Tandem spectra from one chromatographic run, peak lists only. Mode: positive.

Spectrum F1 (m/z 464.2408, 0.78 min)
# LARGE, above 30% of base peak
105.068, 122.095
# MEDIUM, 10-30%
123.098, 124.099
# SMALL, below 10%
103.055, 106.071, 113.108, 121.040, 122.035, 143.044, 154.090, 176.040, 204.006, 220.120, 252.075, 260.111, 268.134, 282.072, 321.112, 353.027, 405.146, 420.218

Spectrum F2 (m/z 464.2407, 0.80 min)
# LARGE, above 30% of base peak
105.068, 122.095
# MEDIUM, 10-30%
123.098
# SMALL, below 10%
103.052, 106.073, 121.912, 124.101, 130.047, 159.115, 163.076, 170.061, 177.095, 186.052, 228.998, 247.128, 297.143, 299.100, 303.161, 313.079, 365.133, 378.120, 435.167

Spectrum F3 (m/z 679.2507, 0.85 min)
# LARGE, above 30% of base peak
337.103, 365.135, 366.137
# MEDIUM, 10-30%
338.107
# SMALL, below 10%
210.128, 212.985, 221.992, 234.023, 261.109, 269.033, 309.046, 320.108, 335.670, 367.138, 395.112, 409.093, 410.006, 426.107, 467.095, 497.050, 500.656, 572.007

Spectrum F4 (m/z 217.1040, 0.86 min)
# LARGE, above 30% of base peak
217.104
# MEDIUM, 10-30%
105.033, 118.085, 125.036, 215.094
# SMALL, below 10%
103.077, 117.001, 119.049, 132.098, 132.967, 137.061, 155.079, 157.073, 173.001, 175.115, 179.110, 181.077, 183.097, 186.017, 194.939, 205.006, 207.949

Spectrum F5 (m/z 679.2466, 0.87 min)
# LARGE, above 30% of base peak
337.104, 365.136
# MEDIUM, 10-30%
338.107, 366.138
# SMALL, below 10%
168.063, 210.990, 211.065, 260.098, 267.035, 277.022, 321.978, 337.176, 363.162, 365.021, 367.135, 368.707, 393.947, 488.190, 511.767, 523.578, 526.599, 553.145

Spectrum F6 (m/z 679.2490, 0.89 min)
# LARGE, above 30% of base peak
337.103, 365.134
# MEDIUM, 10-30%
338.105, 366.136
# SMALL, below 10%
105.867, 107.038, 165.071, 213.108, 231.082, 232.969, 252.081, 339.110, 356.142, 365.245, 367.141, 385.684, 404.106, 490.058, 508.028, 518.350, 533.102, 539.963

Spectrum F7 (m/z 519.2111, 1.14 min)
# LARGE, above 30% of base peak
146.059, 188.068, 189.072, 205.096
# MEDIUM, 10-30%
118.063, 131.067, 132.079, 144.080, 170.060, 171.079, 206.100, 365.141, 436.217
# SMALL, below 10%
120.074, 147.061, 154.999, 232.914, 254.137, 299.083, 302.134, 429.178, 512.258

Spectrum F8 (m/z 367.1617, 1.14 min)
# LARGE, above 30% of base peak
365.135
# MEDIUM, 10-30%
235.108
# SMALL, below 10%
118.068, 120.078, 121.081, 153.048, 156.080, 166.082, 202.080, 207.030, 209.080, 219.123, 220.088, 233.078, 243.097, 253.117, 263.108, 278.095, 286.103, 326.668, 349.145, 365.197

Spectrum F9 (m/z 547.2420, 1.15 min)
# LARGE, above 30% of base peak
146.059, 188.069, 205.095
# MEDIUM, 10-30%
206.100, 337.102, 365.139
# SMALL, below 10%
118.065, 132.078, 142.062, 144.082, 159.090, 170.058, 174.085, 189.072, 207.107, 219.054, 227.107, 228.049, 249.141, 338.109, 389.194, 509.099

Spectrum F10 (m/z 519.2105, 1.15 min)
# LARGE, above 30% of base peak
146.058, 188.069, 205.096
# MEDIUM, 10-30%
118.065, 147.060, 189.070, 206.100
# SMALL, below 10%
107.992, 115.086, 132.078, 133.084, 135.101, 156.061, 159.089, 163.034, 178.048, 185.015, 224.103, 264.173, 337.106, 507.497, 512.424

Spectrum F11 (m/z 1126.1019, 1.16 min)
# LARGE, above 30% of base peak
188.069, 205.096, 922.004
# MEDIUM, 10-30%
146.056, 189.072, 206.099
# SMALL, below 10%
118.062, 144.083, 159.091, 204.779, 207.095, 209.080, 249.060, 436.105, 477.091, 565.965, 677.970, 709.210, 717.153, 789.993, 923.009, 924.019

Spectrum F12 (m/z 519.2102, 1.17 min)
# LARGE, above 30% of base peak
146.059, 188.069, 205.096
# MEDIUM, 10-30%
118.063, 144.079, 170.058, 206.097, 207.110, 337.101
# SMALL, below 10%
133.083, 147.064, 160.091, 189.074, 280.218, 379.017, 385.106, 389.049, 389.147, 461.274, 489.966, 499.007, 507.494

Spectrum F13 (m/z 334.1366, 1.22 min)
# LARGE, above 30% of base peak
149.058
# MEDIUM, 10-30%
105.032, 150.063, 159.090, 170.056, 317.111, 334.134
# SMALL, below 10%
103.910, 129.105, 146.060, 148.061, 155.061, 185.085, 185.165, 188.066, 189.074, 205.090, 207.061, 213.127, 275.113, 300.263, 318.111

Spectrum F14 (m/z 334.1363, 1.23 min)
# LARGE, above 30% of base peak
105.031, 149.058, 317.111
# MEDIUM, 10-30%
120.078, 150.061, 151.065, 219.027
# SMALL, below 10%
117.055, 118.062, 139.014, 140.045, 153.080, 159.091, 166.082, 170.064, 188.070, 197.052, 205.092, 217.099, 237.960, 250.121, 266.070

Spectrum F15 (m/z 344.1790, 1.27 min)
# LARGE, above 30% of base peak
105.032, 163.074
# MEDIUM, 10-30%
164.078
# SMALL, below 10%
91.055, 113.061, 116.069, 139.037, 157.086, 162.831, 197.021, 201.124, 205.990, 211.054, 228.148, 229.119, 231.097, 233.105, 234.172, 241.104, 323.196, 325.681, 328.087

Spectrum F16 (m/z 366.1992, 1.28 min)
# LARGE, above 30% of base peak
266.185, 366.202
# MEDIUM, 10-30%
103.123, 120.079, 124.050, 136.074, 202.081, 231.170, 235.106, 236.091, 253.109, 333.074, 349.149
# SMALL, below 10%
125.058, 151.040, 163.057, 186.986, 207.062, 209.113, 243.094, 303.133, 328.727

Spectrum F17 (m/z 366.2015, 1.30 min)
# LARGE, above 30% of base peak
167.069, 266.184, 366.200
# MEDIUM, 10-30%
91.050, 101.028, 102.052, 130.063, 136.076, 157.081, 166.085, 178.058, 189.047, 202.081, 223.107, 236.096, 253.108, 257.977, 262.145, 322.174, 335.222, 348.313, 349.150

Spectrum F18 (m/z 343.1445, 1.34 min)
# LARGE, above 30% of base peak
163.074
# MEDIUM, 10-30%
105.032, 164.076, 183.098
# SMALL, below 10%
110.070, 116.070, 117.072, 125.055, 165.081, 181.071, 182.079, 214.068, 217.075, 229.111, 231.095, 245.041, 246.134, 248.100, 256.071, 272.173, 325.200, 334.650

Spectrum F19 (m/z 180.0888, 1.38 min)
# LARGE, above 30% of base peak
143.104, 171.083, 180.088
# MEDIUM, 10-30%
100.037, 106.039, 107.083, 109.069, 111.970, 117.074, 118.045, 121.101, 129.026, 140.054, 141.959, 144.106, 147.045, 148.025, 155.044, 161.100, 162.078, 165.089, 170.861

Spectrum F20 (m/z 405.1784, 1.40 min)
# LARGE, above 30% of base peak
199.062, 245.069, 263.076
# MEDIUM, 10-30%
127.003, 181.048, 182.060, 217.072, 246.069, 264.079, 341.159, 359.171, 361.191, 400.215, 402.219
# SMALL, below 10%
113.073, 137.028, 156.048, 187.019, 205.128, 233.078, 315.094, 326.097

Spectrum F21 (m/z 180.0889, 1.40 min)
# LARGE, above 30% of base peak
143.103, 171.084, 180.090
# MEDIUM, 10-30%
96.994, 97.967, 118.044, 125.094, 137.025, 140.950, 141.018, 144.063, 151.067, 153.089, 155.033, 162.083, 163.136, 163.936, 168.089, 169.052, 170.991, 173.085, 178.091

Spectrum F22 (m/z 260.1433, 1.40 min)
# LARGE, above 30% of base peak
171.084, 180.089
# MEDIUM, 10-30%
143.105, 243.030
# SMALL, below 10%
107.085, 114.090, 118.044, 122.035, 125.094, 132.100, 144.061, 149.065, 181.085, 182.084, 198.112, 199.066, 201.066, 217.076, 242.019, 244.122, 245.067, 260.141

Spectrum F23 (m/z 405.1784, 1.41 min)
# LARGE, above 30% of base peak
199.063, 245.068, 263.078, 359.170
# MEDIUM, 10-30%
108.993, 127.003, 173.047, 181.052, 217.075, 227.060, 246.073, 264.091, 341.160, 405.182
# SMALL, below 10%
118.040, 129.019, 132.077, 132.107, 155.034, 243.106, 265.066, 297.229

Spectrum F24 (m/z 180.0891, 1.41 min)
# LARGE, above 30% of base peak
143.106, 171.085, 180.088
# MEDIUM, 10-30%
125.092, 141.022
# SMALL, below 10%
94.068, 107.050, 127.011, 129.017, 133.920, 144.116, 144.962, 146.043, 149.057, 153.077, 155.034, 160.032, 162.078, 165.093, 170.079, 173.040, 178.097

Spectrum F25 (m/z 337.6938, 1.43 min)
# LARGE, above 30% of base peak
120.080, 166.084, 171.087, 180.088, 183.103, 206.087, 214.115, 223.110, 257.092, 260.142, 329.182, 337.695
# MEDIUM, 10-30%
126.105, 172.065, 175.078, 179.068, 211.104, 239.108, 258.115, 261.157, 314.233, 333.873

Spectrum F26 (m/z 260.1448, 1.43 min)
# LARGE, above 30% of base peak
180.089
# MEDIUM, 10-30%
132.100, 143.106, 171.084, 199.061, 217.075, 243.028
# SMALL, below 10%
113.976, 118.044, 126.100, 135.057, 144.061, 147.029, 162.082, 188.091, 196.048, 197.010, 218.081, 235.085, 244.119, 250.080, 258.114

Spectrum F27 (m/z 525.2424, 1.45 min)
# LARGE, above 30% of base peak
365.134, 366.137
# MEDIUM, 10-30%
337.108
# SMALL, below 10%
120.079, 146.056, 167.090, 183.013, 191.004, 204.111, 223.906, 244.111, 285.095, 331.671, 338.104, 349.134, 356.676, 371.059, 387.040, 389.038, 420.083, 469.216, 510.140

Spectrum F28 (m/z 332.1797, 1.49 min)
# LARGE, above 30% of base peak
105.033, 149.058
# MEDIUM, 10-30%
150.060, 201.086
# SMALL, below 10%
96.994, 103.044, 125.107, 127.008, 144.082, 173.088, 182.041, 197.027, 202.079, 203.129, 218.049, 223.095, 239.050, 261.087, 261.157, 310.162, 324.691, 327.189

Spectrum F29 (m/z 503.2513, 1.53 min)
# LARGE, above 30% of base peak
144.079, 161.107
# MEDIUM, 10-30%
143.070, 145.082, 217.116, 337.106
# SMALL, below 10%
113.071, 117.067, 235.043, 258.152, 261.109, 264.034, 310.159, 325.182, 330.177, 337.154, 354.141, 356.130, 362.121, 366.938, 432.021, 452.008

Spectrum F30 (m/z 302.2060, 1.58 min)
# LARGE, above 30% of base peak
302.206
# MEDIUM, 10-30%
141.112, 186.111, 202.193, 210.067, 211.006, 221.095, 223.029, 235.131, 285.270
# SMALL, below 10%
101.022, 115.005, 118.938, 120.079, 144.101, 177.090, 178.096, 210.961, 233.035, 246.078, 259.851, 289.137

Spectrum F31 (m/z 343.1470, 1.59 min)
# LARGE, above 30% of base peak
105.032, 163.073
# MEDIUM, 10-30%
181.081, 183.095
# SMALL, below 10%
123.036, 126.085, 129.098, 155.066, 157.053, 159.113, 164.079, 185.110, 203.035, 208.069, 211.164, 214.033, 231.091, 275.043, 278.082, 297.058, 301.094, 327.092

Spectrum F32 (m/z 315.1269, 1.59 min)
# LARGE, above 30% of base peak
149.059
# MEDIUM, 10-30%
105.030, 106.034, 141.088, 150.062, 177.090, 313.162
# SMALL, below 10%
111.080, 137.054, 144.077, 151.064, 159.103, 168.081, 181.004, 183.094, 197.946, 199.038, 213.063, 217.068, 232.969, 242.109, 257.106

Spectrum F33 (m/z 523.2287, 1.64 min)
# LARGE, above 30% of base peak
365.135
# MEDIUM, 10-30%
337.102, 357.151, 358.161, 366.136, 521.263
# SMALL, below 10%
160.135, 217.113, 229.092, 273.062, 294.143, 310.134, 341.152, 355.718, 365.222, 367.138, 421.013, 434.057, 440.142, 488.179, 499.522, 507.168

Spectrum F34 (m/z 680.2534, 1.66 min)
# LARGE, above 30% of base peak
337.103, 365.134, 366.136
# MEDIUM, 10-30%
338.104
# SMALL, below 10%
157.056, 227.008, 278.115, 336.158, 339.044, 339.107, 367.208, 372.128, 383.090, 384.098, 391.095, 492.111, 501.074, 503.052, 522.800, 570.011, 644.308, 657.267

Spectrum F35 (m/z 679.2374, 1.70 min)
# LARGE, above 30% of base peak
337.102, 365.135, 366.137
# MEDIUM, 10-30%
338.109
# SMALL, below 10%
110.068, 216.089, 321.111, 324.140, 335.138, 345.968, 366.089, 367.132, 374.217, 401.233, 421.074, 422.152, 436.387, 440.071, 456.954, 481.156, 531.748, 621.526

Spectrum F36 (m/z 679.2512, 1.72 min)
# LARGE, above 30% of base peak
337.104, 365.133
# MEDIUM, 10-30%
338.106, 366.139
# SMALL, below 10%
115.082, 142.082, 218.034, 221.018, 232.056, 235.064, 319.073, 353.129, 354.144, 367.147, 393.233, 513.207, 519.568, 522.059, 531.693, 614.014, 662.696, 665.632

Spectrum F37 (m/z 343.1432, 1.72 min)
# LARGE, above 30% of base peak
105.032, 163.074
# MEDIUM, 10-30%
164.077, 183.097
# SMALL, below 10%
106.038, 141.001, 158.977, 170.167, 181.082, 199.019, 212.086, 221.092, 248.978, 266.103, 272.074, 281.080, 295.094, 299.103, 299.127, 323.070, 327.071, 341.167

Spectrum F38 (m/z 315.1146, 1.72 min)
# LARGE, above 30% of base peak
149.059
# MEDIUM, 10-30%
105.033, 177.090, 313.158
# SMALL, below 10%
106.036, 119.046, 123.045, 126.089, 145.133, 150.063, 169.126, 178.093, 195.014, 198.018, 225.098, 227.026, 229.118, 234.144, 249.147, 277.141, 286.072, 313.089

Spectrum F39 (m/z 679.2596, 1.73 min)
# LARGE, above 30% of base peak
337.103, 365.131
# MEDIUM, 10-30%
338.099, 366.138
# SMALL, below 10%
110.068, 162.071, 192.879, 238.122, 295.060, 322.024, 333.159, 353.112, 359.149, 367.139, 390.179, 394.120, 469.056, 541.553, 543.572, 554.216, 559.070, 570.267

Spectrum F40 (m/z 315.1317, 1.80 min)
# LARGE, above 30% of base peak
105.032, 149.058, 313.162
# MEDIUM, 10-30%
150.064, 151.041, 177.091, 313.124
# SMALL, below 10%
116.070, 120.051, 141.070, 151.060, 153.099, 157.078, 163.081, 165.861, 211.146, 233.114, 241.129, 258.053, 270.092, 297.195, 313.223

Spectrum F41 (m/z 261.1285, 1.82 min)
# LARGE, above 30% of base peak
261.129
# MEDIUM, 10-30%
143.112
# SMALL, below 10%
95.048, 110.071, 120.078, 130.049, 143.994, 145.053, 147.045, 147.111, 174.080, 179.070, 188.034, 189.055, 189.074, 189.126, 198.117, 207.128, 215.140, 230.080, 241.086, 245.128

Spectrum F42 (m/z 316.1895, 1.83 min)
# LARGE, above 30% of base peak
149.058
# MEDIUM, 10-30%
105.032, 150.059, 177.089
# SMALL, below 10%
106.041, 110.066, 113.073, 121.059, 155.121, 169.129, 210.099, 215.140, 250.106, 252.147, 258.108, 280.098, 299.123, 306.194, 309.190, 312.165, 313.262, 314.205

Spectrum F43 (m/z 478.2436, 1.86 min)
# LARGE, above 30% of base peak
478.243
# SMALL, below 10%
114.105, 128.086, 129.100, 133.105, 136.085, 198.091, 217.080, 239.142, 267.099, 275.159, 350.700, 371.193, 379.234, 407.193, 411.215, 419.041, 426.157, 465.867, 472.277, 475.233, 476.222

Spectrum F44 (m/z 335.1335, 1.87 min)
# LARGE, above 30% of base peak
103.037, 127.037, 149.054, 150.062
# MEDIUM, 10-30%
105.034, 106.036, 110.072, 129.100, 130.065, 142.087, 150.989, 158.086, 179.066, 239.157, 244.065, 258.165, 277.761, 295.043, 304.162, 317.173, 333.070, 333.199

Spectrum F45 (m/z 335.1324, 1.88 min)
# LARGE, above 30% of base peak
103.038, 127.036, 149.061, 150.065, 169.062, 181.084, 187.061, 271.077
# MEDIUM, 10-30%
109.028, 110.072, 136.094, 138.071, 139.084, 143.118, 155.072, 198.103, 232.041, 239.084, 251.100, 253.071, 282.723, 289.154

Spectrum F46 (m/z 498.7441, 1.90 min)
# LARGE, above 30% of base peak
498.747
# MEDIUM, 10-30%
225.116, 286.146, 324.136, 337.099, 436.217, 461.509, 489.772, 497.211
# SMALL, below 10%
139.079, 151.042, 169.057, 201.083, 232.102, 241.082, 315.105, 330.120, 356.874, 409.129, 414.212, 468.372, 479.243

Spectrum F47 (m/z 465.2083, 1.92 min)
# LARGE, above 30% of base peak
120.080, 166.082, 223.106, 243.105, 300.129, 337.146, 465.208
# MEDIUM, 10-30%
121.083, 129.061, 172.073, 215.113, 225.103, 243.134, 255.106, 261.142, 262.119, 272.136, 280.132, 338.155, 357.098, 447.193, 460.954

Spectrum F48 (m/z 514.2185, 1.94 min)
# LARGE, above 30% of base peak
148.059, 505.211, 514.222
# MEDIUM, 10-30%
110.070, 130.048, 183.109, 187.106, 214.121, 217.078, 221.104, 235.089, 326.142, 402.086, 440.692, 455.191, 474.546, 487.700, 496.443, 505.706, 506.205, 511.668, 512.255

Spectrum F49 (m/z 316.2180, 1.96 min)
# LARGE, above 30% of base peak
149.059, 316.221
# MEDIUM, 10-30%
105.032, 216.205
# SMALL, below 10%
96.039, 100.037, 103.122, 124.059, 150.062, 156.078, 177.088, 186.113, 199.181, 216.123, 217.209, 227.175, 229.122, 241.064, 246.150, 298.208, 299.159, 299.214

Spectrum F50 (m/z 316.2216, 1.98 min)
# LARGE, above 30% of base peak
149.059, 316.221
# MEDIUM, 10-30%
105.032, 216.206
# SMALL, below 10%
101.022, 103.121, 140.028, 150.061, 152.063, 177.089, 185.131, 186.109, 197.046, 197.124, 213.066, 214.109, 216.122, 217.207, 227.170, 229.111, 266.070, 298.208

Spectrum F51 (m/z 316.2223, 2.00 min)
# LARGE, above 30% of base peak
105.033, 149.059, 316.219
# MEDIUM, 10-30%
106.035, 150.062, 216.210
# SMALL, below 10%
103.125, 116.067, 124.108, 129.099, 168.099, 177.089, 178.098, 188.070, 209.158, 213.014, 213.080, 215.070, 215.094, 280.198, 282.192, 301.201

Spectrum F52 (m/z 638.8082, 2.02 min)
# LARGE, above 30% of base peak
638.812
# MEDIUM, 10-30%
110.068, 238.116, 283.148, 284.121, 291.084, 327.151, 338.110, 359.195, 365.139, 392.721, 430.238, 460.246, 493.256, 508.462, 530.218, 562.310, 574.616, 634.019, 635.312, 635.567, 636.620

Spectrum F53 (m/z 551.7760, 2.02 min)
# LARGE, above 30% of base peak
551.781
# MEDIUM, 10-30%
156.077, 183.113, 337.096, 549.785
# SMALL, below 10%
136.076, 199.068, 211.149, 222.080, 292.100, 298.179, 321.165, 408.237, 410.113, 410.711, 452.013, 459.235, 482.478, 517.943, 535.353, 548.261, 549.669

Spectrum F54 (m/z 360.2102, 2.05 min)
# LARGE, above 30% of base peak
105.033, 163.074, 181.048
# MEDIUM, 10-30%
117.066, 129.100, 164.078, 211.107, 227.101, 325.090, 360.207
# SMALL, below 10%
110.026, 136.073, 177.088, 199.059, 201.021, 227.176, 229.117, 300.135, 301.060, 332.675, 344.092, 358.198

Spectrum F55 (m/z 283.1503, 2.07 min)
# LARGE, above 30% of base peak
283.149
# MEDIUM, 10-30%
253.070, 281.146
# SMALL, below 10%
107.048, 108.081, 109.105, 129.103, 136.048, 182.060, 183.091, 202.800, 203.038, 214.159, 220.002, 220.997, 221.044, 235.091, 243.096, 251.100, 259.057, 262.051, 265.139

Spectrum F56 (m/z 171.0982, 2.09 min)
# LARGE, above 30% of base peak
141.054, 169.048, 171.097
# MEDIUM, 10-30%
126.028
# SMALL, below 10%
108.021, 109.026, 109.064, 110.034, 111.006, 111.047, 113.055, 119.064, 121.046, 125.059, 126.062, 128.945, 130.009, 132.002, 139.037, 142.058, 151.040, 151.076

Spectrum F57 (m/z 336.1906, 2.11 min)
# LARGE, above 30% of base peak
120.080, 236.175, 336.190
# MEDIUM, 10-30%
220.095, 318.181
# SMALL, below 10%
103.054, 106.035, 121.085, 137.058, 167.068, 171.110, 173.967, 203.034, 219.150, 221.046, 237.176, 245.066, 248.094, 284.196, 301.151, 319.161, 320.166

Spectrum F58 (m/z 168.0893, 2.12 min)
# LARGE, above 30% of base peak
149.115, 168.089
# MEDIUM, 10-30%
117.090, 150.120
# SMALL, below 10%
97.063, 103.038, 105.070, 109.062, 111.005, 112.046, 115.006, 118.093, 121.053, 124.046, 125.096, 129.019, 131.106, 141.058, 147.032, 148.074, 149.026, 155.081

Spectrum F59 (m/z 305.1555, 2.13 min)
# LARGE, above 30% of base peak
137.058, 305.155
# MEDIUM, 10-30%
122.035, 138.063
# SMALL, below 10%
94.040, 94.087, 95.044, 123.044, 124.048, 129.100, 139.061, 149.064, 152.060, 165.066, 183.116, 198.070, 199.078, 241.091, 269.069, 273.111, 274.117, 285.271

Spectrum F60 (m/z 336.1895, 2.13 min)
# LARGE, above 30% of base peak
137.062, 151.067, 157.101, 167.073, 236.174, 336.188
# MEDIUM, 10-30%
120.077, 139.049, 140.045, 161.073, 166.051, 168.103, 181.104, 198.131, 233.035, 251.091, 257.173, 262.158, 304.134, 312.147, 331.052, 334.680

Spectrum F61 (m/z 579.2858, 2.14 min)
# LARGE, above 30% of base peak
579.284
# MEDIUM, 10-30%
112.085, 365.132
# SMALL, below 10%
101.071, 116.070, 186.071, 214.103, 239.050, 247.056, 263.094, 263.134, 282.118, 292.164, 337.100, 337.216, 338.115, 340.183, 366.136, 396.192, 530.777, 576.306, 576.361

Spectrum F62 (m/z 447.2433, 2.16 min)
# LARGE, above 30% of base peak
215.101, 215.136, 233.147, 328.184, 429.227, 447.241
# MEDIUM, 10-30%
114.054, 129.105, 187.109, 201.120, 229.114, 234.150, 247.135, 265.142, 266.142, 301.056, 329.191, 330.165, 348.177, 411.206, 430.242, 442.460

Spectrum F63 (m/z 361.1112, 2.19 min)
# LARGE, above 30% of base peak
105.032, 163.074, 181.047
# MEDIUM, 10-30%
131.067, 132.101, 153.055, 164.078, 208.095, 325.090, 338.115
# SMALL, below 10%
111.076, 120.081, 155.076, 201.121, 221.050, 239.117, 241.090, 252.048, 253.089, 265.164, 290.159, 297.114

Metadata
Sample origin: Homo sapiens
MS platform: maXis
Material: skin swab
Study: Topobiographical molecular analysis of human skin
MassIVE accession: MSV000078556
